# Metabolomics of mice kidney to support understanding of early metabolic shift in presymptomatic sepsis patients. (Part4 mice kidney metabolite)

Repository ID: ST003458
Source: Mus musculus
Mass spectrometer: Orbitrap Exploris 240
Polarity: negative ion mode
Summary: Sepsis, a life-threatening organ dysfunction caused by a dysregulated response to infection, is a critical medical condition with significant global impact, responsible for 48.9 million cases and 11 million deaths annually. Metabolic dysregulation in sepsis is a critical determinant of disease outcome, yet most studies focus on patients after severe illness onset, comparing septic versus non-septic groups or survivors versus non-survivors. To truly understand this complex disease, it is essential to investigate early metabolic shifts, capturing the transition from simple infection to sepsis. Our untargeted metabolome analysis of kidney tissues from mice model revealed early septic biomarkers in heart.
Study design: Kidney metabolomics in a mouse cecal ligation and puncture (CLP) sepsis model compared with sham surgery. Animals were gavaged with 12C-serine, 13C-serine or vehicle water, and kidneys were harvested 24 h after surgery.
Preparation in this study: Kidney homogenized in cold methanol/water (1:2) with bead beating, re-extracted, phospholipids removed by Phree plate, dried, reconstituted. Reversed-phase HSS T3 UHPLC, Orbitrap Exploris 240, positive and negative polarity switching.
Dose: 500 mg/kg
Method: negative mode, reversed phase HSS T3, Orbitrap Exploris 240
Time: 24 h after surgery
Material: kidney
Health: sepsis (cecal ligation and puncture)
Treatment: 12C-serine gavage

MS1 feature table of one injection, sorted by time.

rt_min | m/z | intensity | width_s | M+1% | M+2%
4.85 | 129.936 | 2.9e5 | 8 | - | -
4.85 | 137.899 | 2.7e5 | 11 | - | -
4.85 | 207.837 | 2.1e5 | 7 | - | -
4.85 | 205.840 | 2.0e5 | 6 | - | -
4.85 | 197.902 | 1.8e5 | 10 | - | -
4.85 | 382.173 | 1.5e5 | 4 | 15 | -
4.85 | 402.236 | 1.4e5 | 3 | - | -
4.85 | 173.926 | 1.3e5 | 4 | - | -
4.85 | 211.918 | 1.2e5 | 10 | - | -
4.85 | 244.130 | 1.1e5 | 4 | - | -
4.85 | 197.808 | 1.1e5 | 7 | - | -
4.85 | 221.843 | 1.0e5 | 19 | - | -
4.85 | 144.923 | 9.6e4 | 12 | - | -
4.85 | 123.902 | 9.3e4 | 10 | - | -
4.85 | 85.947 | 8.6e4 | 21 | - | -
4.85 | 443.263 | 8.5e4 | 3 | - | -
4.85 | 195.811 | 8.4e4 | 8 | - | -
4.85 | 255.822 | 7.9e4 | 11 | - | -
4.86 | 309.109 | 3.6e5 | 3 | 13 | -
4.86 | 221.947 | 2.2e5 | 25 | - | -
4.86 | 415.231 | 1.4e5 | 3 | - | -
4.86 | 384.098 | 8.4e4 | 2 | - | -
4.86 | 407.230 | 7.8e4 | 2 | - | -
4.87 | 357.251 | 2.2e5 | 3 | - | -
4.87 | 277.086 | 1.5e5 | 5 | 10 | -
4.87 | 385.075 | 8.8e4 | 3 | - | -
4.88 | 258.146 | 2.1e5 | 3 | 9 | -
4.88 | 343.198 | 1.9e5 | 3 | - | -
4.88 | 888.443 | 1.1e5 | 3 | - | -
4.88 | 429.016 | 8.1e4 | 3 | - | -
4.89 | 376.067 | 1.6e5 | 3 | - | -
4.89 | 219.845 | 1.4e5 | 15 | - | -
4.89 | 180.900 | 1.3e5 | 25 | - | -
4.89 | 170.871 | 1.2e5 | 16 | - | -
4.90 | 302.172 | 2.2e5 | 3 | - | -
4.90 | 315.167 | 1.8e5 | 3 | - | -
4.90 | 332.146 | 8.1e4 | 4 | - | -
4.92 | 357.225 | 1.6e5 | 2 | - | -
4.92 | 433.188 | 1.4e5 | 3 | - | -
4.92 | 374.157 | 1.1e5 | 2 | - | -
4.92 | 288.156 | 8.7e4 | 3 | - | -
4.93 | 111.020 | 1.2e5 | 3 | - | -
4.93 | 358.046 | 1.2e5 | 3 | - | -
4.93 | 162.042 | 1.1e5 | 3 | - | -
4.93 | 274.141 | 1.0e5 | 3 | - | -
4.93 | 348.018 | 8.5e4 | 3 | - | -
4.93 | 163.026 | 8.1e4 | 3 | - | -
4.94 | 387.909 | 3.7e5 | 3 | - | -
4.94 | 508.054 | 3.3e5 | 3 | - | -
4.94 | 290.063 | 3.1e5 | 3 | 10 | -
4.94 | 389.906 | 3.0e5 | 3 | 11 | 38
4.94 | 544.030 | 2.3e5 | 3 | - | -
4.94 | 343.036 | 2.2e5 | 3 | - | -
4.94 | 391.057 | 1.4e5 | 3 | - | -
4.94 | 374.938 | 1.3e5 | 3 | - | -
4.94 | 369.994 | 1.3e5 | 3 | - | -
4.94 | 355.926 | 1.2e5 | 3 | - | -
4.94 | 359.965 | 1.2e5 | 3 | - | -
4.94 | 384.967 | 1.2e5 | 3 | - | -
4.94 | 315.042 | 1.1e5 | 3 | - | -
4.94 | 184.062 | 1.1e5 | 3 | - | -
4.94 | 487.234 | 8.9e4 | 3 | - | -
4.94 | 421.972 | 8.8e4 | 3 | - | -
4.94 | 385.067 | 8.6e4 | 3 | - | -
4.95 | 251.104 | 3.8e5 | 3 | - | -
4.95 | 134.865 | 2.0e5 | 26 | - | -
4.95 | 518.248 | 1.8e5 | 2 | - | -
4.95 | 396.189 | 1.5e5 | 3 | - | -
4.95 | 357.251 | 1.4e5 | 3 | - | -
4.95 | 396.026 | 8.5e4 | 3 | - | -
4.95 | 580.322 | 8.0e4 | 3 | - | -
4.96 | 102.949 | 2.9e5 | 9 | - | -
4.96 | 336.859 | 1.5e5 | 26 | 12 | -
4.96 | 469.206 | 1.3e5 | 3 | - | -
4.96 | 219.077 | 1.1e5 | 3 | - | -
4.96 | 157.872 | 9.5e4 | 26 | - | -
4.96 | 387.189 | 9.4e4 | 2 | - | -
4.96 | 307.856 | 9.2e4 | 26 | - | -
4.96 | 420.225 | 9.1e4 | 2 | - | -
4.96 | 302.136 | 8.9e4 | 4 | - | -
4.97 | 136.910 | 1.4e5 | 25 | - | -
4.97 | 126.881 | 1.4e5 | 5 | - | -
4.97 | 239.903 | 1.3e5 | 25 | - | -
4.98 | 766.386 | 5.9e5 | 3 | 38 | 10
5.00 | 476.093 | 5.1e5 | 3 | 17 | -
5.00 | 383.114 | 2.7e5 | 3 | - | -
5.00 | 382.010 | 2.2e5 | 2 | - | -
5.00 | 116.929 | 1.7e5 | 54 | - | -
5.00 | 415.231 | 1.3e5 | 3 | - | -
5.00 | 363.949 | 1.0e5 | 2 | - | -
5.01 | 338.015 | 3.2e5 | 3 | - | -
5.01 | 391.183 | 2.8e5 | 3 | 14 | -
5.01 | 300.041 | 2.5e5 | 3 | - | -
5.01 | 301.050 | 1.8e5 | 3 | - | -
5.01 | 291.021 | 1.5e5 | 3 | - | -
5.01 | 528.109 | 1.1e5 | 3 | - | -
5.01 | 289.105 | 9.7e4 | 3 | - | -
5.01 | 317.093 | 9.6e4 | 3 | - | -
5.01 | 344.051 | 9.5e4 | 3 | - | -
5.01 | 414.034 | 8.9e4 | 3 | - | -
